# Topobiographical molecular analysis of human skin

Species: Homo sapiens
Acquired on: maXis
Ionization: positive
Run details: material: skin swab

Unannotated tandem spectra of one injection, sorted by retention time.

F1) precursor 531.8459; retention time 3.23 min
+++, >33%	523.304	523.805
++, 8-33%	133.087	135.048	140.060	155.070	208.978	217.103	239.145	261.132	281.179	283.178	305.156	318.659	349.180	350.180	393.208	413.748	435.782	437.238	459.283	481.260	520.272	521.806	525.270	525.789	529.233	530.297

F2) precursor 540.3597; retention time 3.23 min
+++, >33%	531.818	532.318	534.293	534.797
++, 8-33%	133.088	177.112	181.049	261.129	287.145	305.156	343.103	349.184	375.199	393.214	419.209	437.234	463.274	481.260	523.302	523.806	524.304	525.292	527.175	532.820	535.293	538.736
+, <8%	216.096	482.264

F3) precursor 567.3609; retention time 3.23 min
+++, >33%	133.085	556.310	556.809	564.290	564.818	565.317
++, 8-33%	177.111	195.120	199.100	243.122	261.132	287.151	305.156	349.183	375.194	393.212	542.784	557.307	557.810	565.824
+, <8%	217.105	239.143	283.174	419.233	426.242	437.237	542.278	545.812

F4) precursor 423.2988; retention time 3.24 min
+++, >33%	406.248	414.761	415.262	417.239
++, 8-33%	133.085	177.112	254.142	406.750	417.741	418.244
+, <8%	188.102	210.116	221.138	232.128	276.155	298.167	307.174	404.230	407.252	412.747	415.766

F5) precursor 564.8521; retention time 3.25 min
+++, >33%	553.829	554.333	556.308	556.808	562.344	562.844
++, 8-33%	133.085	137.061	177.111	239.146	261.129	349.183	393.208	437.234	545.320	545.816	554.835	555.342	557.309	563.342
+, <8%	199.096	243.122	305.158	343.098	481.266	521.261	542.274	557.807

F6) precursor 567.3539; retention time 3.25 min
+++, >33%	556.308	556.810	564.819	565.323
++, 8-33%	133.086	349.183	393.210	437.237	557.311	564.290	565.821
+, <8%	111.046	155.070	177.111	181.051	243.128	261.132	305.158	331.175	394.214	459.241	477.240	481.265	482.275	503.258	542.278	545.316	557.806

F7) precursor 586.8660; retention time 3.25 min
+++, >33%	575.844	576.341	578.320	578.822	579.331	584.349	584.861
++, 8-33%	125.057	131.066	133.087	155.074	177.114	195.121	239.147	305.151	349.181	375.193	393.212	437.235	514.285	553.817	567.329	569.311	576.840	577.851	584.266	585.254	585.355

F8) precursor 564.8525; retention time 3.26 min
+++, >33%	133.085	553.829	554.333	556.307	556.810	562.343	562.847
++, 8-33%	113.059	155.070	199.099	217.105	239.148	243.126	261.128	283.176	305.158	313.161	349.180	393.208	435.216	437.234	481.264	482.264	545.318	545.820	546.318	554.833	557.312

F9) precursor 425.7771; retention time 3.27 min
+++, >33%	417.240	417.742
++, 8-33%	133.086	210.114	232.130	254.139	276.157	406.247	406.751	414.761	415.220	415.264	415.766	418.238	423.273	423.779
+, <8%	99.043	151.095	155.069	177.111	240.110	241.132	262.139	415.723	416.262	423.211	423.705	424.227

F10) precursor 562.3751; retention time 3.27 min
+++, >33%	553.830	554.331	556.307	556.809
++, 8-33%	133.088	137.059	243.125	305.157	349.181	393.210	437.237	481.264	545.316	545.820	546.317	554.835	557.305
+, <8%	177.111	217.101	221.137	229.132	233.075	239.146	261.129	262.136	477.236	555.338	556.755

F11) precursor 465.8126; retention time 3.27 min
+++, >33%	456.773	457.274	459.251	459.752
++, 8-33%	133.085	448.260	448.760	457.774	460.254
+, <8%	99.044	134.091	177.113	252.128	296.153	305.156	315.689	318.168	318.668	340.180	349.183	375.200	391.190	393.207	419.227	435.220	437.236	449.262	463.254

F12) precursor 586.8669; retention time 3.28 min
+++, >33%	133.086	575.843	576.344	578.321	578.822	584.357	584.860
++, 8-33%	111.044	177.113	217.105	261.130	283.175	305.158	331.176	349.184	371.230	393.210	419.229	437.235	564.293	567.331	567.836	576.847	577.344	579.324	579.823	585.360
+, <8%	155.070

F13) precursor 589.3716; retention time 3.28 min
+++, >33%	578.321	578.824	586.303	586.834	587.336
++, 8-33%	133.086	261.131	393.210	579.327	587.836
+, <8%	111.042	134.089	137.060	177.111	217.103	239.149	265.133	283.177	287.150	305.157	306.160	331.175	349.182	437.237	521.256	525.285	567.833	579.822

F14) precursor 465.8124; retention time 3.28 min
+++, >33%	456.773	457.273	459.250	459.751
++, 8-33%	133.085	177.112	391.193	393.210	435.215	437.233	448.260	448.760	457.775	458.277	460.259
+, <8%	111.043	221.138	252.128	287.148	293.676	303.148	305.152	318.670	347.164	349.189	419.218	420.230	460.752

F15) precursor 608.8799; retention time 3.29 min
+++, >33%	597.856	598.356	598.856	600.338	606.371	606.871	607.374
++, 8-33%	109.029	133.085	137.060	155.071	166.091	173.078	217.108	243.120	261.130	283.174	305.156	349.182	393.210	437.236	438.243	481.260	589.338	599.362	599.864	600.838	601.334

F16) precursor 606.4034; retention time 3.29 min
+++, >33%	597.857	598.359	600.335
++, 8-33%	133.086	137.057	144.079	155.071	175.095	177.110	195.121	201.112	261.132	283.176	305.157	349.185	375.203	393.208	394.207	481.261	525.285	526.290	578.315	589.340	591.314	598.861	600.841	601.342	604.769

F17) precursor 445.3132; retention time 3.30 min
+++, >33%	436.775	437.277	439.254
++, 8-33%	133.085	177.111	221.138	428.263	428.764	437.238	437.779	439.755
+, <8%	188.104	199.124	210.115	232.130	243.152	254.143	265.166	295.689	426.246	426.749	429.266	434.759	435.262	438.280	440.253

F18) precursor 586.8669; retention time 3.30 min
+++, >33%	575.844	576.346	578.324	578.823	584.358	584.858
++, 8-33%	111.043	133.086	217.106	239.151	261.129	287.147	305.156	349.185	393.208	437.235	481.261	525.291	567.333	567.833	576.846	579.324	585.361
+, <8%	134.088	243.121	394.212	564.795	577.346

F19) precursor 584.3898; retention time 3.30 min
+++, >33%	575.844	576.346	578.322	578.822
++, 8-33%	133.086	195.125	261.132	287.148	305.158	349.184	393.208	437.238	481.260	525.290	567.329	567.831	568.342	576.847	579.322
+, <8%	95.048	113.059	155.070	177.111	217.103	331.170	438.238	523.270	579.830

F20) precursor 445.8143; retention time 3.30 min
+++, >33%	436.776	437.274	439.253
++, 8-33%	133.085	177.111	210.114	428.262	428.765	437.237	437.777	439.753	440.256
+, <8%	131.073	155.101	188.104	221.138	222.142	232.132	243.149	265.166	295.686	298.170	309.191	339.722	426.243	429.266	434.760	438.278

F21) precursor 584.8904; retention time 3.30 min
+++, >33%	575.845	576.345	576.847	578.323	578.826
++, 8-33%	133.086	173.078	177.113	195.122	217.102	261.133	305.159	349.184	393.211	437.237	481.262	525.292	567.332	567.832	579.325
+, <8%	111.041	221.136	239.147	243.125	287.149	394.215	577.349	579.828

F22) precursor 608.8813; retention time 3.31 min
+++, >33%	133.086	589.345	597.857	598.358	600.334	600.834	606.370	606.872
++, 8-33%	111.043	173.082	177.111	195.121	199.098	217.108	239.148	283.176	331.175	349.185	371.228	393.208	419.228	437.233	479.244	481.265	589.854	598.855	601.333	607.371

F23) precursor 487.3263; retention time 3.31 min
+++, >33%	478.785	479.287	481.263
++, 8-33%	133.086	470.272	470.773	479.788	481.766	482.267
+, <8%	99.042	177.110	296.148	337.702	391.193	393.207	435.219	437.233	471.273	480.297

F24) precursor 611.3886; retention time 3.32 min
+++, >33%	600.335	608.317	608.845	609.348	609.850
++, 8-33%	133.085	287.147	305.156	393.210	600.836	601.335
+, <8%	111.044	137.059	155.071	177.112	195.122	217.102	239.151	243.122	261.130	331.174	349.181	371.228	394.219	437.235	481.262	599.354	601.838

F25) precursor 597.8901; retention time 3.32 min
+++, >33%	133.086	589.342	589.845
++, 8-33%	111.043	137.060	155.069	173.078	177.110	195.123	199.095	239.148	261.135	287.147	305.156	327.203	331.175	349.183	371.228	393.208	437.237	438.233	477.227	481.262	556.298	590.347	590.845	594.277	596.335

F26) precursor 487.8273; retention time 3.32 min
+++, >33%	478.784	479.286	481.264	481.764
++, 8-33%	133.086	177.112	470.273	470.774	479.790	482.265
+, <8%	99.045	111.045	113.059	122.066	221.139	265.166	277.093	305.157	318.164	331.168	337.703	375.202	391.194	393.209	435.220	437.237	463.248	480.297

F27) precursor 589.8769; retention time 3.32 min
+++, >33%	111.043	133.085	177.112	578.321	586.834	587.334
++, 8-33%	99.044	113.059	134.089	137.060	195.122	199.096	239.150	243.124	283.174	287.147	327.201	375.196	415.251	419.227	426.246	514.296	536.810	545.315	567.331	578.823	579.328	587.839

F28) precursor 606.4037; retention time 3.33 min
+++, >33%	133.086	597.855	598.359	600.335	600.834
++, 8-33%	217.107	261.129	305.157	349.182	393.211	437.236	481.263	586.298	589.341	589.845	598.861	599.362	601.332
+, <8%	177.113	199.096	283.177	287.150	327.200	331.175	525.291	586.806	590.349	601.839

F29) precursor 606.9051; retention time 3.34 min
+++, >33%	133.086	597.857	598.358	600.335	600.839
++, 8-33%	177.113	217.104	261.132	305.158	349.185	393.209	437.236	481.261	525.288	589.344	589.846	598.860	601.338
+, <8%	111.043	113.060	173.076	199.099	287.150	394.212	419.226	569.315	586.308	590.346

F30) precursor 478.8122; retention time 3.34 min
+++, >33%	133.085	177.112	470.273	470.774
++, 8-33%	111.042	134.089	155.072	182.059	221.143	251.166	252.128	272.149	274.145	296.153	315.688	318.164	327.203	337.702	362.194	371.225	384.215	393.209	416.235	435.223	437.235	469.254	471.273	477.237

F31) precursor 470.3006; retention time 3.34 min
+++, >33%	458.785	461.265	461.768
++, 8-33%	133.086	177.112	221.138	450.271	450.772	459.289	459.790	460.292	462.271	467.300	467.802	468.302
+, <8%	144.077	188.102	232.128	240.112	254.143	263.147	265.166	276.157	298.170	307.173	451.282	467.760	468.264

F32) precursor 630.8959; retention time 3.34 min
+++, >33%	133.085	619.869	620.372	622.346	622.850	628.383	628.886	629.387
++, 8-33%	131.069	155.071	175.098	177.113	199.096	243.121	261.131	283.175	305.162	331.174	349.186	371.223	393.208	419.230	437.237	481.264	611.362	611.856	620.872	623.349

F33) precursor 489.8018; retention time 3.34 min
+++, >33%	481.263	481.763	487.298	487.803
++, 8-33%	125.059	132.099	133.084	144.073	167.117	177.110	221.139	241.137	253.092	263.144	287.149	327.205	329.190	349.186	437.245	461.271	470.772	478.786	479.290	479.789	480.286	481.220	486.953	488.293

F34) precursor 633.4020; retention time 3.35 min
+++, >33%	622.348	630.860	631.362	631.862
++, 8-33%	133.085	393.209	437.235	622.847	623.353	630.331
+, <8%	113.059	131.070	155.069	177.112	239.149	243.123	261.132	283.176	287.151	305.156	327.198	349.183	375.199	459.219	481.264	609.303	623.853

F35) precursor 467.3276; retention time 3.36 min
+++, >33%	458.790	459.289	461.267
++, 8-33%	124.080	133.086	210.113	243.150	276.156	298.672	309.701	437.232	448.255	450.274	450.778	456.774	457.268	459.251	459.755	459.789	461.766	462.272
+, <8%	110.069	177.110	209.163	221.141	263.151	448.763	460.946

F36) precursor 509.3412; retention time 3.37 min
+++, >33%	500.799	501.302	503.276	503.780
++, 8-33%	102.069	133.085	144.075	252.128	285.165	349.185	393.207	437.231	479.251	481.263	492.285	492.786	501.797	502.304	507.270
+, <8%	131.068	166.091	177.110	248.114	315.687	382.229	435.222	470.274	493.284

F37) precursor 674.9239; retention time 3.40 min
+++, >33%	672.408	672.911
++, 8-33%	133.085	177.112	261.131	287.145	305.158	327.202	331.174	393.210	437.237	481.263	525.291	569.321	663.896	664.397	664.900	666.372	666.876	667.383	673.410
+, <8%	199.099	239.151	349.181	419.226	438.237	655.385	668.380

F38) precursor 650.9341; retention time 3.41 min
+++, >33%	133.086	177.113	349.182	393.209	437.236	481.264	641.884	642.384	642.885	644.360	644.864
++, 8-33%	111.043	137.059	199.095	217.105	221.137	239.150	243.123	261.132	283.173	287.149	305.158	438.238	525.288	569.314	633.370	643.385	645.366

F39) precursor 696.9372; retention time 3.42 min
+++, >33%	694.424	694.924
++, 8-33%	133.085	177.112	305.157	349.183	481.260	525.290	685.909	686.411	686.914	688.387	688.890	695.425
+, <8%	137.059	221.140	243.123	261.129	287.151	331.177	375.203	393.205	437.237	526.290	655.346	677.388	689.388	695.372

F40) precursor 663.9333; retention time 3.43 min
+++, >33%	133.085	177.112	655.383	655.888
++, 8-33%	111.043	131.070	155.070	195.124	199.095	217.107	221.138	239.148	243.121	261.134	283.178	287.147	305.155	327.204	349.184	375.200	393.211	419.226	437.236	481.264	525.290	644.360	656.389	661.322

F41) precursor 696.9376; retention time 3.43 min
+++, >33%	133.086	694.426	694.924
++, 8-33%	137.058	177.111	221.140	239.148	283.175	327.199	349.184	393.207	437.237	481.263	525.288	569.318	674.359	685.910	686.409	686.901	688.387	688.891	695.425
+, <8%	95.049	243.127	261.128	305.157	371.227	419.226

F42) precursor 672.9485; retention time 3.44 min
+++, >33%	133.086	481.263	663.897	664.397	666.375	666.874
++, 8-33%	155.070	177.112	199.096	243.122	261.131	283.174	287.151	305.156	331.175	349.183	350.186	375.197	393.211	437.235	482.266	525.286	526.292	569.313	655.382	664.899	665.403	667.378

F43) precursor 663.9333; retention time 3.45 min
+++, >33%	133.086	655.380	655.884
++, 8-33%	155.069	177.113	195.123	199.097	239.147	261.132	283.176	287.147	305.158	331.177	349.185	371.227	393.209	415.255	419.228	437.236	438.240	481.263	482.263	525.286	569.324	641.876	656.391	656.889	662.369

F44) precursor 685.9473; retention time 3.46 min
+++, >33%	133.086	677.394	677.897
++, 8-33%	111.044	117.090	131.071	134.090	155.070	177.112	195.124	217.104	221.137	239.149	261.132	283.173	287.145	305.158	327.200	349.186	375.198	393.207	437.235	481.263	525.288	569.320	678.397	678.912	682.869

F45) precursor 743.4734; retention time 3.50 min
+++, >33%	740.926	741.426	741.928
++, 8-33%	133.086	177.113	327.200	419.224	437.236	481.264	525.291	732.417	740.395
+, <8%	129.102	131.071	155.069	239.151	261.130	305.159	331.179	349.183	393.212	463.254	507.276	580.336	730.940	732.913	739.452	739.949

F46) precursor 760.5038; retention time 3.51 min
+++, >33%	133.085	177.113	305.160	393.212	437.236	481.264	525.293	751.948
++, 8-33%	113.058	199.097	219.122	221.143	239.149	243.122	261.133	283.174	327.199	349.183	375.204	482.269	526.291	569.315	610.311	657.366	718.379	752.450	754.427	758.446

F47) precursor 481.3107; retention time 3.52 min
+++, >33%	133.085	177.112	221.138	239.150	283.176	327.200	371.227	415.254
++, 8-33%	111.044	151.097	195.120	199.095	199.125	265.164	287.147	299.175	328.861	329.187	331.174	338.195	357.876	372.229	375.198	451.931	459.280	460.280	467.282	473.932

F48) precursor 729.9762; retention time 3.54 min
+++, >33%	133.086
++, 8-33%	117.093	134.088	177.113	217.105	261.133	269.137	283.175	287.146	305.154	327.202	349.183	371.226	393.208	415.253	419.227	437.235	481.262	525.287	551.303	570.318	632.884	721.423	721.922	722.438	726.895	727.407	727.920

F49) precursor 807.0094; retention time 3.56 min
+++, >33%	133.086	804.489	804.990	805.495
++, 8-33%	393.208	437.235	481.261	525.292	569.318	570.315
+, <8%	131.068	134.089	177.112	239.149	261.133	283.174	327.204	331.175	349.180	415.255	419.227	613.343	765.424	795.975	796.479	796.962	797.482	798.443

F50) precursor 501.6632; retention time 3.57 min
+++, >33%	133.085	177.112	195.123	481.263	494.288	495.960
++, 8-33%	113.060	137.059	239.149	254.143	261.132	305.156	327.204	337.109	349.183	378.236	393.208	393.709	415.251	437.242	459.281	466.952	483.265	487.295	494.959	496.290	496.965	499.974

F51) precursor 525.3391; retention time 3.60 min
+++, >33%	133.086	177.111	415.253	523.636
++, 8-33%	111.045	195.122	199.123	221.138	239.149	265.163	283.175	287.150	313.850	327.201	371.226	387.225	401.902	437.235	459.281	481.261	503.305	510.971	516.310	517.964	518.299	521.987	522.319	522.652
